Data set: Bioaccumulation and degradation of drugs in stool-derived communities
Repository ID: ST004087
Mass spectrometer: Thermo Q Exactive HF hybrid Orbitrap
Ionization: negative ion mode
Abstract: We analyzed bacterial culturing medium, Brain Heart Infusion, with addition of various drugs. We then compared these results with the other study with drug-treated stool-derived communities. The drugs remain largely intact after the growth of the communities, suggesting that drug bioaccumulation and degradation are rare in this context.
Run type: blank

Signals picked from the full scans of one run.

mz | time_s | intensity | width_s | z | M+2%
195.8104 | 44 | 1.9e5 | 9 | - | -
397.0002 | 44 | 1.8e5 | 4 | - | -
187.0607 | 44 | 1.8e5 | 6 | - | -
119.0341 | 44 | 1.6e5 | 96 | - | -
199.8045 | 44 | 1.3e5 | 7 | - | -
377.1801 | 44 | 1.3e5 | 3 | - | -
184.0789 | 44 | 1.1e5 | 1 | - | -
319.0572 | 44 | 9.3e4 | 9 | - | -
97.0286 | 44 | 8.2e4 | 3 | - | -
139.0142 | 44 | 6.8e4 | 41 | - | -
135.0056 | 44 | 5.9e4 | 8 | - | -
145.9229 | 44 | 5.6e4 | 12 | - | -
253.0305 | 44 | 5.2e4 | 18 | - | -
190.9932 | 44 | 5.2e4 | 12 | - | -
337.9711 | 44 | 4.6e4 | 3 | - | -
264.9918 | 44 | 4.6e4 | 14 | - | -
120.9898 | 44 | 3.6e4 | 3 | - | -
199.0607 | 45 | 1.7e5 | 9 | - | -
159.0292 | 45 | 1.7e5 | 5 | - | -
403.9354 | 45 | 1.2e5 | 7 | - | -
267.0098 | 45 | 7.5e4 | 9 | - | -
189.0175 | 45 | 5.9e4 | 15 | - | -
286.9957 | 45 | 5.6e4 | 2 | - | -
415.0213 | 45 | 5.5e4 | 6 | - | -
113.9254 | 45 | 4.9e4 | 8 | - | -
106.0402 | 45 | 4.2e4 | 12 | - | -
223.0196 | 45 | 2.0e5 | 14 | - | -
215.0559 | 45 | 1.5e5 | 15 | - | -
305.2156 | 45 | 1.2e5 | 14 | - | -
385.0300 | 45 | 8.2e4 | 2 | - | -
244.9856 | 45 | 7.1e4 | 16 | - | -
155.0119 | 45 | 5.9e4 | 19 | - | -
82.0698 | 45 | 5.4e4 | 2 | - | -
145.0074 | 45 | 5.1e4 | 5 | - | -
449.0436 | 45 | 5.0e4 | 3 | - | -
192.0662 | 45 | 4.6e4 | 7 | - | -
235.0197 | 45 | 4.5e4 | 12 | - | -
269.0418 | 45 | 4.3e4 | 2 | - | -
147.0655 | 45 | 4.1e4 | 3 | - | -
369.0446 | 46 | 1.9e5 | 3 | - | -
230.9597 | 46 | 1.7e5 | 2 | - | -
312.0104 | 46 | 1.5e5 | 8 | - | -
281.0253 | 46 | 8.2e4 | 9 | - | -
319.2313 | 46 | 8.1e4 | 8 | - | -
252.0731 | 46 | 7.8e4 | 8 | - | -
405.9322 | 46 | 7.2e4 | 7 | - | -
173.0223 | 46 | 6.7e4 | 10 | - | -
337.1064 | 46 | 1.1e5 | 2 | - | -
205.0290 | 46 | 1.0e5 | 10 | - | -
285.0078 | 46 | 7.9e4 | 7 | - | -
179.0556 | 46 | 6.0e4 | 7 | - | -
159.0069 | 47 | 2.0e5 | 14 | - | -
484.0871 | 47 | 1.6e5 | 6 | - | -
96.9592 | 47 | 1.4e5 | 11 | - | -
465.1015 | 47 | 1.4e5 | 3 | - | -
254.9898 | 47 | 8.4e4 | 7 | - | -
204.9926 | 47 | 7.9e4 | 8 | - | -
265.1480 | 47 | 7.2e4 | 9 | - | -
61.9786 | 47 | 6.0e4 | 13 | - | -
289.1295 | 47 | 5.7e4 | 4 | - | -
347.0164 | 47 | 5.4e4 | 3 | - | -
435.0276 | 47 | 5.4e4 | 8 | - | -
127.0004 | 47 | 2.2e5 | 12 | - | -
261.0981 | 47 | 9.8e4 | 6 | - | -
217.0127 | 47 | 9.0e4 | 5 | - | -
88.0031 | 47 | 8.8e4 | 10 | - | -
170.9869 | 47 | 7.8e4 | 13 | - | -
673.1697 | 47 | 7.7e4 | 4 | - | -
339.0087 | 47 | 7.6e4 | 10 | - | -
312.9493 | 47 | 6.7e4 | 7 | - | -
353.9528 | 47 | 6.2e4 | 4 | - | -
164.9999 | 47 | 6.1e4 | 13 | - | -
421.0913 | 47 | 1.5e5 | 3 | - | -
165.0187 | 47 | 1.5e5 | 6 | - | -
301.9816 | 47 | 1.5e5 | 5 | - | -
245.0665 | 47 | 1.2e5 | 6 | - | -
613.0277 | 47 | 1.0e5 | 6 | - | -
535.0840 | 47 | 9.7e4 | 7 | - | -
175.0607 | 47 | 8.9e4 | 7 | - | -
413.0257 | 47 | 7.5e4 | 4 | - | -
313.0119 | 47 | 6.1e4 | 10 | - | -
183.7797 | 48 | 2.2e5 | 4 | - | -
268.0600 | 48 | 2.2e5 | 8 | - | -
182.3879 | 48 | 2.1e5 | 3 | - | -
371.0161 | 48 | 1.1e5 | 6 | - | -
91.7926 | 48 | 1.1e5 | 4 | - | -
327.0687 | 48 | 9.4e4 | 4 | - | -
91.7943 | 48 | 9.2e4 | 3 | - | -
279.0846 | 48 | 8.7e4 | 5 | - | -
115.0028 | 48 | 8.1e4 | 5 | - | -
249.0191 | 48 | 7.9e4 | 10 | - | -
136.0698 | 48 | 7.6e4 | 6 | - | -
604.1767 | 48 | 7.0e4 | 2 | - | -
82.0700 | 48 | 6.6e4 | 4 | - | -
492.0369 | 48 | 6.6e4 | 5 | - | -
93.0070 | 48 | 6.2e4 | 12 | - | -
82.9532 | 48 | 6.2e4 | 7 | - | -
68.0132 | 48 | 6.2e4 | 12 | - | -
243.0380 | 48 | 5.8e4 | 7 | - | -
445.0314 | 48 | 5.8e4 | 12 | - | -
